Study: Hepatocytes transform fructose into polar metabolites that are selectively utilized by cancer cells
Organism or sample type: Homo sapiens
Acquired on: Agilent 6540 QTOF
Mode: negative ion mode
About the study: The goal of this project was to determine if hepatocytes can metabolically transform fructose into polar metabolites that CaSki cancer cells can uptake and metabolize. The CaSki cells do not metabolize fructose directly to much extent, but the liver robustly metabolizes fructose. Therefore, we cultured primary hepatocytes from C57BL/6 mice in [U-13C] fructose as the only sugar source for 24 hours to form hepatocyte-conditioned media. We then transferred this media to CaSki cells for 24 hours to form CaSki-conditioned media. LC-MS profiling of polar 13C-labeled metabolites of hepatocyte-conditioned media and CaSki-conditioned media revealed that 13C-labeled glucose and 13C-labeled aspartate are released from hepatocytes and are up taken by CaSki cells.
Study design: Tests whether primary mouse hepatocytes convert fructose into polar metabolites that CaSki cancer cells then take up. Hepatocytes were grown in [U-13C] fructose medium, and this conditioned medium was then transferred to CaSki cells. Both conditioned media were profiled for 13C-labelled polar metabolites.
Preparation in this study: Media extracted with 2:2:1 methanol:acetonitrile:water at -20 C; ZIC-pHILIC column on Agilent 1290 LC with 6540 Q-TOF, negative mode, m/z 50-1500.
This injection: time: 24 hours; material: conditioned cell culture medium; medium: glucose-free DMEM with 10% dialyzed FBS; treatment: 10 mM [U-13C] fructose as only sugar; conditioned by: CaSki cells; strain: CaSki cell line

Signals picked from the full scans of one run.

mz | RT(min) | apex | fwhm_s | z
104.003 | 5.38 | 6.8e2 | 5 | -
289.055 | 5.39 | 1.8e3 | 19 | -
241.061 | 5.39 | 1.6e3 | 15 | -
393.279 | 5.39 | 1.4e3 | 9 | -
339.204 | 5.39 | 7.7e2 | 11 | -
230.859 | 5.39 | 7.1e2 | 10 | -
137.036 | 5.39 | 6.9e2 | 10 | -
192.893 | 5.39 | 6.5e2 | 9 | -
656.436 | 5.39 | 5.9e2 | 7 | -
333.920 | 5.41 | 1.9e3 | 18 | -
135.030 | 5.41 | 1.4e3 | 12 | -
719.596 | 5.41 | 9.1e2 | 18 | 1
418.188 | 5.41 | 8.7e2 | 20 | -
1017.843 | 5.41 | 5.4e2 | 14 | -
237.127 | 5.43 | 1.3e3 | 49 | -
135.942 | 5.43 | 1.2e3 | 6 | -
365.244 | 5.43 | 1.1e3 | 10 | -
175.073 | 5.43 | 1.1e3 | 16 | -
300.752 | 5.43 | 8.8e2 | 7 | -
335.240 | 5.43 | 7.1e2 | 13 | -
313.912 | 5.44 | 1.7e3 | 24 | -
433.899 | 5.44 | 1.5e3 | 9 | -
299.968 | 5.44 | 1.4e3 | 13 | -
419.181 | 5.44 | 1.4e3 | 23 | -
154.088 | 5.44 | 1.1e3 | 9 | -
245.101 | 5.44 | 7.9e2 | 6 | -
115.074 | 5.44 | 7.5e2 | 8 | -
281.253 | 5.44 | 7.3e2 | 4 | -
208.862 | 5.44 | 6.8e2 | 11 | -
374.684 | 5.44 | 6.8e2 | 38 | -
228.816 | 5.44 | 6.1e2 | 6 | -
178.844 | 5.46 | 1.3e3 | 39 | -
393.283 | 5.46 | 1.3e3 | 24 | -
737.590 | 5.46 | 1.1e3 | 38 | -
162.081 | 5.46 | 1.0e3 | 9 | -
191.019 | 5.46 | 1.0e3 | 5 | -
311.173 | 5.46 | 9.3e2 | 9 | -
230.856 | 5.46 | 6.5e2 | 7 | -
357.923 | 5.46 | 6.4e2 | 8 | -
358.919 | 5.46 | 6.3e2 | 7 | -
119.949 | 5.48 | 1.4e3 | 36 | -
276.937 | 5.48 | 1.4e3 | 21 | -
334.918 | 5.48 | 1.2e3 | 40 | -
286.914 | 5.48 | 1.1e3 | 10 | -
324.980 | 5.48 | 1.1e3 | 13 | -
91.023 | 5.48 | 9.5e2 | 17 | -
226.821 | 5.48 | 8.5e2 | 38 | -
138.864 | 5.48 | 8.1e2 | 16 | -
307.116 | 5.48 | 7.3e2 | 13 | -
347.138 | 5.48 | 6.7e2 | 10 | -
686.217 | 5.48 | 6.6e2 | 8 | -
484.883 | 5.48 | 6.4e2 | 19 | -
440.876 | 5.48 | 6.4e2 | 7 | -
170.094 | 5.48 | 6.0e2 | 14 | -
139.044 | 5.49 | 1.8e3 | 42 | -
365.252 | 5.49 | 9.5e2 | 7 | -
355.927 | 5.49 | 7.0e2 | 7 | -
265.145 | 5.49 | 6.3e2 | 7 | -
225.031 | 5.51 | 1.6e3 | 19 | -
135.032 | 5.51 | 1.3e3 | 9 | -
232.068 | 5.51 | 1.3e3 | 26 | -
135.947 | 5.51 | 1.2e3 | 5 | -
380.909 | 5.51 | 1.1e3 | 28 | -
224.822 | 5.51 | 7.3e2 | 27 | -
244.791 | 5.51 | 6.7e2 | 7 | -
279.039 | 5.53 | 1.1e3 | 13 | -
280.986 | 5.53 | 1.0e3 | 9 | -
191.022 | 5.53 | 9.5e2 | 7 | -
210.860 | 5.53 | 6.8e2 | 13 | -
644.969 | 5.53 | 5.5e2 | 35 | -
324.991 | 5.54 | 1.1e3 | 9 | -
316.727 | 5.54 | 1.1e3 | 27 | -
278.939 | 5.54 | 8.8e2 | 8 | -
104.000 | 5.54 | 5.8e2 | 10 | -
325.192 | 5.56 | 1.4e3 | 16 | -
142.019 | 5.56 | 1.1e3 | 6 | -
123.024 | 5.56 | 1.0e3 | 14 | -
379.915 | 5.56 | 7.1e2 | 12 | -
230.861 | 5.56 | 7.0e2 | 5 | -
315.909 | 5.56 | 6.2e2 | 17 | -
355.922 | 5.56 | 6.1e2 | 9 | -
156.908 | 5.58 | 8.6e2 | 6 | -
338.976 | 5.58 | 6.6e2 | 10 | -
260.762 | 5.59 | 8.8e2 | 9 | -
171.000 | 5.59 | 8.0e2 | 14 | -
358.926 | 5.59 | 7.3e2 | 10 | -
143.113 | 5.59 | 6.3e2 | 10 | -
450.615 | 5.59 | 6.3e2 | 9 | -
388.972 | 5.59 | 5.6e2 | 9 | -
242.793 | 5.61 | 1.2e3 | 35 | -
238.985 | 5.61 | 1.1e3 | 14 | -
169.099 | 5.61 | 1.1e3 | 24 | -
419.187 | 5.61 | 7.9e2 | 8 | -
339.200 | 5.61 | 7.2e2 | 20 | -
208.858 | 5.61 | 6.4e2 | 18 | -
152.003 | 5.61 | 6.2e2 | 8 | -
61.057 | 5.61 | 5.5e2 | 17 | -
92.035 | 5.63 | 8.1e2 | 22 | -
167.021 | 5.63 | 7.9e2 | 11 | -
468.590 | 5.63 | 6.5e2 | 16 | -
217.034 | 5.64 | 1.6e3 | 9 | -
284.274 | 5.64 | 1.2e3 | 7 | -
240.798 | 5.64 | 8.7e2 | 22 | -
142.973 | 5.64 | 5.4e2 | 6 | -
140.981 | 5.66 | 1.1e3 | 31 | -
192.888 | 5.66 | 6.4e2 | 19 | -
194.892 | 5.66 | 6.0e2 | 8 | -
142.016 | 5.68 | 1.1e3 | 12 | -
674.415 | 5.68 | 7.4e2 | 13 | -
207.077 | 5.68 | 7.4e2 | 23 | -
526.550 | 5.68 | 6.0e2 | 31 | -
226.058 | 5.69 | 1.1e3 | 8 | -
318.722 | 5.69 | 9.4e2 | 75 | -
171.004 | 5.69 | 7.9e2 | 6 | -
544.970 | 5.69 | 6.6e2 | 19 | -
255.943 | 5.69 | 6.4e2 | 8 | -
161.042 | 5.69 | 5.8e2 | 13 | -
239.142 | 5.69 | 5.5e2 | 9 | -
257.940 | 5.71 | 9.3e2 | 10 | -
302.753 | 5.71 | 6.0e2 | 10 | -
135.946 | 5.73 | 1.3e3 | 5 | -
234.935 | 5.73 | 1.3e3 | 9 | -
232.067 | 5.73 | 1.2e3 | 23 | -
175.070 | 5.73 | 9.7e2 | 18 | -
258.925 | 5.73 | 7.4e2 | 16 | -
125.038 | 5.73 | 6.2e2 | 4 | -
244.794 | 5.73 | 6.1e2 | 8 | -
339.206 | 5.73 | 5.9e2 | 10 | -
350.874 | 5.73 | 5.4e2 | 13 | -
152.885 | 5.74 | 1.7e3 | 40 | -
136.032 | 5.74 | 6.5e2 | 10 | -
117.959 | 5.74 | 5.7e2 | 19 | -
143.109 | 5.74 | 5.6e2 | 16 | -
180.992 | 5.76 | 7.9e2 | 16 | -
154.881 | 5.78 | 8.4e2 | 18 | -
490.968 | 5.78 | 8.3e2 | 19 | -
540.522 | 5.78 | 7.1e2 | 8 | -
169.101 | 5.79 | 1.4e3 | 6 | -
167.841 | 5.79 | 9.9e2 | 13 | -
191.020 | 5.79 | 9.8e2 | 11 | -
324.981 | 5.79 | 9.4e2 | 11 | -
311.175 | 5.79 | 7.5e2 | 17 | -
336.903 | 5.79 | 7.2e2 | 11 | -
302.747 | 5.79 | 6.8e2 | 13 | -
350.867 | 5.79 | 5.6e2 | 11 | -
182.993 | 5.83 | 1.7e3 | 16 | -
137.942 | 5.83 | 7.9e2 | 14 | -
260.768 | 5.83 | 7.7e2 | 9 | -
244.101 | 5.84 | 1.7e3 | 9 | -
314.911 | 5.86 | 1.6e3 | 8 | -
195.048 | 5.86 | 1.1e3 | 18 | -
238.110 | 5.86 | 7.6e2 | 17 | -
464.591 | 5.86 | 7.1e2 | 5 | -
180.844 | 5.86 | 7.1e2 | 6 | -
103.998 | 5.86 | 6.9e2 | 9 | -
388.968 | 5.86 | 6.7e2 | 7 | -
173.973 | 5.86 | 5.4e2 | 8 | -
408.634 | 5.86 | 5.4e2 | 11 | -
258.767 | 5.88 | 1.4e3 | 35 | -
135.945 | 5.88 | 1.4e3 | 25 | -
256.769 | 5.88 | 9.2e2 | 66 | -
92.036 | 5.89 | 6.8e2 | 14 | -
392.654 | 5.89 | 6.7e2 | 10 | -
616.453 | 5.89 | 5.7e2 | 16 | -
108.988 | 5.91 | 8.6e2 | 18 | -
142.013 | 5.91 | 8.3e2 | 6 | -
314.729 | 5.93 | 9.7e2 | 22 | -
319.993 | 5.93 | 8.3e2 | 30 | -
140.980 | 5.94 | 1.6e3 | 30 | -
334.697 | 5.94 | 9.1e2 | 25 | -
53.059 | 5.94 | 7.9e2 | 15 | -
339.199 | 5.94 | 6.9e2 | 10 | -
524.553 | 5.94 | 6.2e2 | 14 | -
182.990 | 5.96 | 1.6e3 | 17 | -
142.975 | 5.96 | 1.3e3 | 22 | -
316.726 | 5.96 | 1.2e3 | 32 | -
278.940 | 5.96 | 1.0e3 | 9 | -
167.840 | 5.96 | 9.6e2 | 6 | -
197.968 | 5.96 | 9.0e2 | 12 | -
392.659 | 5.96 | 8.5e2 | 14 | -
466.597 | 5.96 | 7.7e2 | 8 | -
199.963 | 5.96 | 7.1e2 | 18 | -
226.821 | 5.96 | 6.4e2 | 5 | -
269.058 | 5.98 | 1.7e3 | 23 | -
178.845 | 5.98 | 1.2e3 | 73 | -
162.956 | 5.98 | 7.1e2 | 5 | -
258.769 | 5.99 | 1.3e3 | 19 | -
270.064 | 5.99 | 1.2e3 | 23 | -
89.971 | 5.99 | 9.7e2 | 30 | -
490.970 | 5.99 | 8.6e2 | 8 | -
482.564 | 5.99 | 5.7e2 | 9 | -
275.082 | 6.01 | 1.9e3 | 19 | -
269.061 | 6.01 | 1.6e3 | 18 | -
332.700 | 6.01 | 1.1e3 | 64 | -
364.894 | 6.01 | 1.0e3 | 12 | -
294.186 | 6.01 | 9.2e2 | 19 | -
232.924 | 6.01 | 9.2e2 | 22 | -
165.043 | 6.01 | 8.9e2 | 9 | -
419.181 | 6.01 | 8.5e2 | 16 | -
277.075 | 6.01 | 7.8e2 | 7 | -
